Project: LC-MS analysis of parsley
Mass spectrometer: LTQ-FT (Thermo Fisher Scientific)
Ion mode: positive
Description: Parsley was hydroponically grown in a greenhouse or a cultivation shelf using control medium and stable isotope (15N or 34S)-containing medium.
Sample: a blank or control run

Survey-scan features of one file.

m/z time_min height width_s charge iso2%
691.1303 33.02 5.5e3 21 - -
614.3437 33.02 5.2e3 14 - -
199.9873 33.02 4.4e3 50 - -
614.3225 33.18 6.6e3 17 - -
552.8921 33.18 6.0e3 14 - -
691.1069 33.22 5.7e3 17 - -
324.2068 33.26 1.2e4 71 - -
614.3147 33.26 6.5e3 17 - -
614.3437 33.34 6.9e3 12 - -
552.9108 33.34 6.2e3 12 - -
502.6428 33.34 4.3e3 12 - -
691.1325 33.37 5.5e3 9 - -
614.3332 33.49 6.8e3 24 - -
552.9021 33.49 6.1e3 26 - -
199.9875 33.57 4.2e3 78 - -
552.8923 33.61 6.5e3 36 - -
502.6302 33.61 4.4e3 31 - -
614.3212 33.65 7.0e3 33 - -
691.1054 33.65 5.9e3 19 - -
502.6221 33.69 4.1e3 28 - -
614.3288 33.73 5.9e3 10 - -
249.2059 33.73 3.9e3 90 - -
614.3070 33.81 6.6e3 10 - -
552.8769 33.81 6.1e3 7 - -
691.0922 33.81 5.7e3 10 - -
691.1127 33.93 5.9e3 17 - -
614.3422 34.05 6.9e3 19 - -
552.9114 34.05 5.9e3 21 - -
227.9827 34.05 5.3e3 85 - -
552.8795 34.12 6.7e3 24 - -
324.2068 34.16 1.2e4 40 - -
199.9878 34.36 4.2e3 55 - -
614.3281 34.48 5.1e3 21 - -
552.9023 34.48 4.5e3 24 - -
614.3185 34.64 6.9e3 17 - -
691.1056 34.64 5.8e3 17 - -
227.9825 34.68 4.9e3 12 - -
502.6323 34.68 4.0e3 31 - -
324.2068 34.76 1.2e4 52 1 -
614.3096 34.76 7.0e3 59 - -
691.0838 34.80 6.4e3 40 - -
691.0956 34.80 5.8e3 21 - -
552.8728 34.80 5.1e3 24 - -
614.2809 34.88 7.4e3 21 - -
552.8532 34.88 6.7e3 19 - -
199.9878 34.88 5.0e3 31 - -
502.5959 34.88 4.4e3 21 - -
502.6053 34.95 4.7e3 21 - -
614.2917 35.07 7.2e3 19 - -
552.8613 35.07 4.7e3 31 - -
227.9827 35.15 4.9e3 35 - -
614.3128 35.23 6.7e3 28 - -
552.8817 35.23 6.3e3 16 - -
691.1005 35.23 5.9e3 26 - -
502.6195 35.23 4.2e3 14 - -
614.3353 35.27 6.9e3 12 - -
691.1254 35.27 5.4e3 12 - -
227.9823 35.31 4.0e3 21 - -
199.9874 35.38 3.9e3 24 - -
552.8950 35.47 5.9e3 38 - -
552.8997 35.54 5.9e3 14 - -
691.1218 35.54 5.5e3 17 - -
691.1111 35.58 6.0e3 69 - -
502.6305 35.58 4.2e3 28 - -
614.3106 35.78 6.9e3 22 - -
614.3018 35.94 4.8e3 21 - -
552.8857 36.02 6.5e3 50 - -
614.3255 36.14 6.9e3 26 - -
691.0910 36.18 6.1e3 14 - -
552.8910 36.22 6.0e3 14 - -
199.9876 36.30 4.4e3 74 - -
614.2921 36.34 6.8e3 17 - -
552.8836 36.38 4.9e3 40 - -
324.2068 36.42 1.3e4 128 - -
227.9827 36.53 4.9e3 35 - -
552.8748 36.57 5.0e3 23 - -
614.3013 36.61 8.0e3 64 - -
227.9826 36.65 4.4e3 22 - -
249.2057 36.65 4.1e3 19 - -
502.6271 36.69 4.4e3 14 - -
614.3251 36.73 7.5e3 14 - -
552.8927 36.73 6.7e3 9 - -
691.1155 36.73 6.0e3 20 - -
502.6347 36.73 4.5e3 12 - -
249.2058 36.77 3.9e3 29 - -
502.6189 36.86 4.4e3 31 - -
552.8717 36.94 7.4e3 21 - -
691.0824 36.94 6.9e3 38 - -
502.6130 36.94 4.8e3 57 - -
691.1010 36.98 6.3e3 24 - -
614.3138 37.05 7.8e3 34 - -
552.8833 37.09 6.7e3 43 - -
227.9827 37.17 5.4e3 56 - -
198.1848 37.17 4.0e3 142 - -
691.1113 37.21 6.3e3 42 - -
614.2934 37.29 7.8e3 16 - -
552.8661 37.29 6.1e3 14 - -
614.3234 37.33 6.9e3 42 - -
552.8919 37.33 6.3e3 42 - -
199.9877 37.41 4.9e3 68 - -
691.0952 37.41 4.1e3 28 - -
614.3345 37.48 7.2e3 14 - -
552.9026 37.48 6.1e3 16 - -
691.1236 37.48 6.0e3 12 - -
502.6399 37.48 4.0e3 16 - -
502.6519 37.68 4.0e3 12 - -
614.3446 37.72 7.3e3 26 - -
691.1383 37.72 6.1e3 19 - -
691.1291 37.88 5.2e3 19 - -
552.9117 37.91 6.1e3 28 - -
614.3134 38.07 7.5e3 35 - -
552.8865 38.07 6.5e3 28 - -
227.9827 38.07 4.5e3 47 - -
199.9878 38.11 5.1e3 59 - -
614.2969 38.23 5.6e3 16 - -
552.9023 38.27 6.7e3 14 - -
198.1852 38.31 4.3e3 85 - -
552.8927 38.38 6.5e3 28 - -
552.8776 38.46 6.9e3 12 - -
324.2068 38.50 1.3e4 75 1 -
614.3184 38.54 7.8e3 49 - -
691.1031 38.54 6.3e3 56 - -
502.6278 38.54 4.8e3 35 - -
552.9077 38.62 5.0e3 14 - -
227.9827 38.66 5.2e3 42 - -
614.2946 38.81 5.2e3 12 - -
552.8677 38.81 4.4e3 19 - -
552.8983 38.89 5.8e3 28 - -
789.8411 38.89 3.9e3 38 - -
502.6356 38.89 3.9e3 33 - -
502.6444 38.93 5.3e3 38 - -
199.9878 38.93 4.0e3 21 - -
614.3063 39.13 5.0e3 12 - -
502.6259 39.13 4.2e3 19 - -
324.2068 39.17 1.3e4 101 - -
691.1042 39.17 6.1e3 40 - -
227.9827 39.29 4.4e3 21 - -
614.3356 39.33 7.5e3 12 - -
691.1253 39.33 6.5e3 14 - -
552.9038 39.33 6.5e3 14 - -
198.1848 39.33 4.2e3 56 1 -
249.2059 39.36 4.0e3 47 - -
199.9877 39.52 4.7e3 111 - -
502.6383 39.52 4.2e3 14 - -
614.3138 39.64 7.4e3 9 - -
614.3050 39.68 6.9e3 21 - -
552.8776 39.68 5.8e3 16 - -
502.6318 39.76 4.2e3 35 - -
614.3348 39.79 7.5e3 28 - -
552.9083 39.79 6.4e3 7 - -
552.9152 39.87 4.7e3 16 - -
227.9827 39.95 4.4e3 52 - -
691.1226 39.99 6.6e3 14 - -
249.2059 40.03 5.0e3 31 - -
614.3008 40.06 6.2e3 16 - -
691.0848 40.06 5.3e3 19 - -
552.8740 40.06 5.3e3 21 - -
614.3110 40.10 7.3e3 21 - -
552.8837 40.10 6.8e3 24 - -
691.0965 40.10 6.4e3 19 - -
502.6237 40.10 4.2e3 28 - -
552.8930 40.14 6.4e3 24 - -
614.3229 40.18 7.4e3 24 - -
614.3343 40.30 9.0e3 71 - -
691.1260 40.30 6.5e3 7 - -
502.6418 40.30 4.6e3 17 - -
552.8933 40.38 7.1e3 19 - -
502.6316 40.38 4.4e3 21 - -
198.1852 40.38 4.1e3 54 - -
614.3266 40.46 7.8e3 21 - -
552.8960 40.50 6.1e3 28 - -
502.6346 40.50 4.4e3 21 - -
614.3136 40.62 7.7e3 17 - -
552.8843 40.62 6.7e3 14 - -
502.6211 40.62 4.3e3 31 - -
227.9827 40.66 4.3e3 21 - -
614.3424 40.70 7.2e3 10 - -
691.1330 40.70 6.2e3 17 - -
552.9094 40.70 6.0e3 14 - -
502.6461 40.70 4.2e3 10 - -
249.2059 40.78 4.2e3 19 - -
691.0930 40.81 4.3e3 14 - -
614.3204 40.85 7.2e3 21 - -
552.8903 40.85 6.6e3 21 - -
691.1077 40.89 6.3e3 16 - -
520.3322 40.93 6.5e3 14 - -
789.8477 41.01 3.9e3 14 - -
199.9875 41.05 4.2e3 84 - -
614.3419 41.09 4.3e3 14 - -
614.3534 41.13 6.4e3 10 - -
552.9175 41.17 5.9e3 17 - -
691.1421 41.17 5.7e3 14 - -
502.6532 41.17 4.4e3 17 - -
502.6405 41.25 4.2e3 35 - -
324.2068 41.29 1.3e4 85 - -
249.2058 41.29 5.2e3 9 - -
227.9825 41.29 4.3e3 40 - -
552.8797 41.48 4.4e3 16 - -
614.3063 41.52 5.3e3 16 - -
249.2058 41.52 4.2e3 14 - -
